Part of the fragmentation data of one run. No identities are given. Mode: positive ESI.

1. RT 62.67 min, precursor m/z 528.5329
(160.9773, 140) (195.1026, 262) (260.0541, 226) (262.1948, 85) (264.2630, 776) (284.1893, 269) (317.3904, 93) (348.3692, 206) (399.4028, 118) (410.1792, 337) (416.2341, 96) (433.4691, 282) (483.5791, 245) (484.7563, 162) (486.5374, 1000) (510.2699, 731) (511.4450, 372) (518.2338, 172)

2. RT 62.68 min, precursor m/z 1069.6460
(101.0644, 59) (144.8813, 74) (201.2001, 55) (230.1431, 60) (231.9570, 65) (254.2612, 62) (275.1211, 72) (277.8875, 67) (282.9873, 71) (316.9021, 61) (431.2875, 66) (627.0137, 60) (745.1117, 57) (788.3444, 143) (789.3262, 171) (844.3958, 482) (845.3958, 811) (900.4534, 415) (901.4634, 940) (908.2672, 60) (956.5218, 336) (957.5218, 1000) (1013.5896, 194)

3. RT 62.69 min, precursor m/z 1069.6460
(956.5034, 42) (957.5198, 146) (1012.8472, 204) (1013.6421, 1000)

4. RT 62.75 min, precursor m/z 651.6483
(142.0593, 69) (143.1089, 73) (145.0813, 74) (147.1437, 77) (154.0193, 93) (183.9203, 68) (185.1527, 59) (194.1489, 97) (199.2188, 74) (200.1568, 96) (218.2264, 70) (222.2641, 52) (237.1443, 111) (249.2790, 109) (260.0188, 71) (267.1942, 168) (301.2647, 54) (326.3524, 92) (341.2867, 442) (342.3513, 309) (368.3609, 260) (397.2764, 51) (427.6656, 52) (488.3613, 62) (578.7391, 91) (622.7797, 82) (632.6268, 160) (634.6367, 1000)

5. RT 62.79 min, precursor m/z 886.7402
(166.8380, 30) (184.0730, 54) (252.2679, 220) (264.2679, 1000) (266.9645, 34) (282.2793, 95) (287.1086, 34) (350.3698, 32) (384.3755, 49) (601.6145, 29) (618.6219, 119) (630.6148, 489) (632.6257, 68) (648.6358, 124) (717.7045, 34) (724.1122, 38) (775.0316, 30)

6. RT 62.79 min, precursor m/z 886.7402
(313.2733, 48) (442.3228, 34) (508.4421, 56) (520.3468, 108) (528.4487, 68) (538.5449, 85) (539.6157, 75) (630.3016, 64) (680.4060, 61) (705.5692, 64) (748.5443, 61) (767.2788, 101) (802.6793, 72) (828.8428, 125) (833.9678, 61) (843.5996, 101) (850.7773, 1000) (851.7551, 274) (852.4257, 251) (853.7235, 31) (854.5656, 40)

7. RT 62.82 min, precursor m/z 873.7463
(124.9993, 28) (184.0729, 1000) (185.0766, 320) (186.0773, 177) (187.0809, 20)

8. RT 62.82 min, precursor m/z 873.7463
(184.0005, 1000) (185.1627, 120) (185.9770, 194) (408.3420, 96) (466.3748, 127) (467.3576, 67) (506.3955, 289) (507.4011, 365) (511.4518, 83) (515.3891, 303) (535.1298, 69) (577.7705, 214) (667.1840, 257) (712.7872, 298) (772.6108, 62) (814.0144, 299) (814.7866, 139) (827.6409, 74) (857.2297, 291) (862.3572, 47)

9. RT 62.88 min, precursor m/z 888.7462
(649.7548, 42) (650.7438, 124) (811.8424, 121) (812.7838, 1000) (829.9557, 27) (830.8120, 157)

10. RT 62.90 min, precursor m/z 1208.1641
(458.3190, 33) (459.4503, 60) (477.5483, 55) (538.3936, 54) (556.5042, 1000) (557.4885, 983) (559.2491, 69) (572.4131, 31) (575.3888, 57) (581.5150, 46) (584.4197, 32) (602.3760, 67) (606.4564, 34) (615.6649, 481) (718.7872, 68) (813.4985, 60) (840.7307, 46) (924.8428, 51) (957.8308, 58) (969.9995, 46) (1014.9099, 32) (1020.8245, 39) (1102.6305, 46) (1164.8827, 61) (1172.7020, 38) (1190.0126, 143) (1191.6445, 43) (1198.8760, 75)

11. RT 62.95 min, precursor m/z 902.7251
(211.0108, 527) (276.3192, 346) (363.2001, 301) (372.3503, 210) (393.4377, 325) (447.7380, 463) (450.3251, 860) (464.5096, 412) (467.7918, 369) (508.2974, 433) (527.5518, 277) (574.4448, 823) (588.7264, 485) (597.3418, 426) (618.4335, 561) (712.8715, 300) (717.5770, 797) (718.9736, 482) (770.8672, 314) (788.1573, 409) (826.7421, 615) (842.6189, 488) (846.4888, 375) (867.7113, 293) (884.0565, 895) (884.8383, 1000) (885.7312, 470) (887.6752, 334)

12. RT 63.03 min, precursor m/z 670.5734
(95.0852, 281) (109.1283, 227) (250.2534, 483) (268.2629, 1000) (312.2977, 292) (333.9614, 252) (408.4132, 535) (465.6773, 221) (634.6155, 398) (654.7318, 207) (654.7773, 195)

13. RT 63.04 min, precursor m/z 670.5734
(245.2367, 66) (257.0158, 62) (269.1754, 51) (280.6910, 100) (289.1484, 56) (301.2511, 78) (313.0571, 62) (329.1985, 97) (330.2553, 81) (370.2509, 56) (462.4100, 74) (470.5253, 63) (480.5508, 82) (516.6091, 43) (535.3813, 147) (543.5045, 103) (572.4229, 62) (586.6246, 52) (607.6169, 115) (608.5672, 47) (610.4777, 83) (611.7852, 147) (612.4305, 96) (625.6902, 218) (634.4668, 299) (635.6263, 89) (652.7681, 1000) (653.6575, 72)

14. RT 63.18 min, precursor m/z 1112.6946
(364.2584, 66) (388.2233, 54) (442.2424, 40) (450.1566, 47) (459.0104, 37) (462.4188, 208) (486.3188, 168) (489.4133, 91) (505.1100, 117) (506.4091, 63) (620.9433, 39) (883.7207, 76) (906.7018, 41) (912.6431, 37) (984.5747, 62) (996.7056, 66) (1003.5996, 52) (1011.2454, 46) (1049.9052, 75) (1054.3524, 36) (1067.7468, 1000) (1068.6658, 80) (1069.9622, 39) (1076.8489, 147) (1082.4712, 42) (1094.2244, 49) (1095.0084, 335) (1097.7394, 58)

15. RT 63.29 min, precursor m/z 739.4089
(339.9207, 188) (347.3235, 274) (365.3206, 1000) (721.4277, 97) (722.3354, 463)

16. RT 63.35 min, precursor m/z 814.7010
(184.0950, 52) (629.4884, 182) (633.7478, 39) (634.7029, 95) (651.7622, 22) (652.7610, 33) (673.5966, 140) (716.6318, 72) (771.5205, 153) (796.7520, 1000) (797.4822, 42)

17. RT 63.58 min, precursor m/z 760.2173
(149.0447, 171) (167.0552, 37) (184.0730, 1000) (221.0839, 95) (225.0429, 61) (239.0948, 48) (281.0508, 150) (282.0510, 58) (283.0478, 76) (299.0612, 201) (300.0619, 75) (301.0580, 110) (341.0169, 66) (342.0174, 40) (343.0148, 43) (355.0696, 100) (356.0703, 51) (357.0675, 72) (359.0279, 93) (360.0276, 54) (361.0252, 95) (415.0354, 89) (416.0352, 43) (417.0339, 136) (429.0890, 44) (430.0887, 28) (431.0858, 69) (505.1033, 34)

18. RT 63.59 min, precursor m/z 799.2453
(264.2537, 239) (265.2284, 431) (266.2836, 298) (267.3192, 41) (371.4529, 24) (413.5083, 22) (547.4081, 47) (604.6516, 32) (605.8115, 47) (614.7834, 63) (615.6099, 155) (616.6536, 667) (617.6705, 668) (618.6826, 1000) (619.7729, 114) (620.7457, 103) (633.6366, 39) (634.6995, 85) (635.7002, 260) (636.6656, 332) (637.7440, 56) (740.6454, 44) (755.5547, 21) (780.7749, 52)

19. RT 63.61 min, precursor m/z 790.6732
(184.0572, 184) (185.0255, 10) (186.0863, 12) (262.2488, 24) (264.2569, 21) (337.1943, 28) (367.3142, 16) (424.3848, 17) (480.8672, 46) (487.4816, 11) (506.5178, 15) (561.4896, 14) (575.7546, 22) (600.8500, 11) (605.6189, 431) (610.6623, 13) (612.8569, 21) (614.7521, 24) (630.7698, 33) (631.8690, 30) (649.5780, 183) (692.4714, 16) (703.0078, 14) (710.7969, 10) (718.5261, 12) (747.6177, 58) (772.9236, 43) (790.6793, 1000)

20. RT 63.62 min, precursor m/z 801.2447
(266.2333, 334) (566.3058, 158) (611.9338, 182) (617.5234, 753) (618.7620, 442) (664.7461, 137) (745.7036, 296) (782.7589, 609) (784.0079, 206) (785.5962, 262) (792.0383, 1000)

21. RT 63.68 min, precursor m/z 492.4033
(294.1377, 383) (328.1543, 478) (434.5283, 277) (449.2393, 544) (474.5357, 181) (485.1317, 1000)

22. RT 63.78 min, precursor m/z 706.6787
(184.0196, 597) (365.4320, 36) (392.2733, 53) (393.2524, 37) (394.3670, 55) (407.3004, 52) (409.4068, 65) (453.2722, 52) (454.3309, 65) (537.5405, 39) (565.6956, 304) (579.4773, 370) (580.4435, 1000) (581.4086, 101) (601.6642, 94) (607.6333, 46) (630.7006, 395) (632.4120, 50) (643.7292, 76) (646.6110, 77) (648.6647, 718) (651.8306, 39) (658.5975, 40) (661.7089, 127) (687.9591, 119) (688.6108, 268) (689.5896, 214) (690.2673, 36)

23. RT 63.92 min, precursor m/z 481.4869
(391.4761, 38) (406.4370, 81) (407.4104, 153) (409.4521, 25) (425.4461, 58) (426.4198, 505) (427.4331, 1000) (481.4814, 512)

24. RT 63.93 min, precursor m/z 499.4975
(111.0862, 780) (340.4062, 864) (347.4236, 853) (453.3014, 234) (491.3679, 1000)

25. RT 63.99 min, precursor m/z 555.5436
(245.2482, 126) (265.2128, 268) (270.2712, 93) (311.2826, 366) (338.2101, 70) (412.3304, 90) (413.3723, 174) (417.6501, 200) (421.3120, 65) (437.1868, 322) (441.5289, 177) (443.4131, 292) (449.4673, 143) (465.4170, 316) (472.4864, 125) (495.5398, 368) (496.2106, 112) (497.3145, 284) (499.3484, 416) (511.3391, 274) (519.7260, 166) (536.4777, 179) (537.5081, 1000) (541.2474, 206)

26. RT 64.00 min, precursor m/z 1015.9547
(364.2854, 78) (409.0753, 117) (428.3187, 163) (429.3025, 119) (607.6201, 73) (609.5223, 129) (610.5112, 72) (628.4755, 161) (629.5608, 827) (630.6121, 937) (631.5883, 354) (634.7417, 120) (635.7004, 125) (636.7295, 153) (707.5176, 284) (708.6499, 443) (709.6945, 95) (733.8239, 77) (734.6780, 118) (748.7529, 71) (880.8669, 88) (955.8481, 81) (970.6331, 68) (980.0321, 137) (997.2263, 290) (997.8560, 1000) (999.6803, 72) (1006.5996, 82)

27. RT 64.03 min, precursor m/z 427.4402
(102.9854, 215) (184.1520, 188) (197.1521, 207) (201.2261, 241) (210.0806, 356) (215.1375, 305) (216.9196, 264) (230.2788, 217) (238.1859, 353) (241.0862, 206) (245.3031, 362) (259.2471, 856) (271.3134, 471) (272.3249, 469) (273.2520, 433) (280.2488, 293) (285.3527, 203) (294.2987, 300) (295.3115, 245) (300.3443, 309) (326.7218, 200) (328.3902, 447) (337.3312, 252) (343.3773, 877) (357.4068, 309) (371.0956, 396) (407.4612, 1000) (409.2746, 203)

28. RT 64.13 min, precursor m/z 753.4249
(290.1979, 119) (307.2514, 51) (367.2501, 133) (386.3452, 65) (387.4427, 130) (389.4434, 259) (390.3738, 180) (392.3557, 453) (414.1665, 359) (479.5685, 190) (485.1204, 169) (497.2983, 188) (572.6809, 194) (589.4507, 153) (629.5397, 121) (640.4252, 152) (655.7217, 619) (673.5822, 231) (682.6848, 346) (694.4941, 290) (697.2155, 58) (707.8689, 303) (709.5328, 1000) (725.6792, 96) (734.6614, 281) (735.7192, 273) (736.7300, 229)

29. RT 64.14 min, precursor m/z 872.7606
(124.9997, 26) (184.0729, 1000) (185.0766, 175) (186.0775, 50) (274.9690, 21) (284.2937, 42) (302.3043, 21) (634.6479, 242) (652.6577, 28)

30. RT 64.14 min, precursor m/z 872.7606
(184.0941, 45) (275.1027, 29) (311.2473, 44) (402.2604, 23) (466.2495, 68) (504.2523, 59) (507.2053, 32) (512.3022, 66) (515.4795, 51) (531.6057, 86) (552.3995, 42) (560.2894, 98) (597.5027, 223) (598.5647, 1000) (599.5964, 129) (687.6409, 86) (689.4171, 62) (710.7257, 120) (770.6810, 30) (774.8029, 40) (785.3087, 48) (810.9341, 44) (812.6085, 60) (836.7792, 191) (855.0153, 89) (855.7765, 243)

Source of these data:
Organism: Mus musculus
MS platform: LTQ Orbitrap Velos
Preparation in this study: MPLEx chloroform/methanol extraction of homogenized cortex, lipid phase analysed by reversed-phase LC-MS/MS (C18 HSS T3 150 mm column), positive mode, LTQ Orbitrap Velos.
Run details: time: 2 days; material: brain cortex; method: LC-MS/MS lipidomics, positive mode, C18 150 mm; extract: MPLEx chloroform/methanol, lipid phase; strain: C57BL/6J; treatment: wild-type West Nile virus
Dataset: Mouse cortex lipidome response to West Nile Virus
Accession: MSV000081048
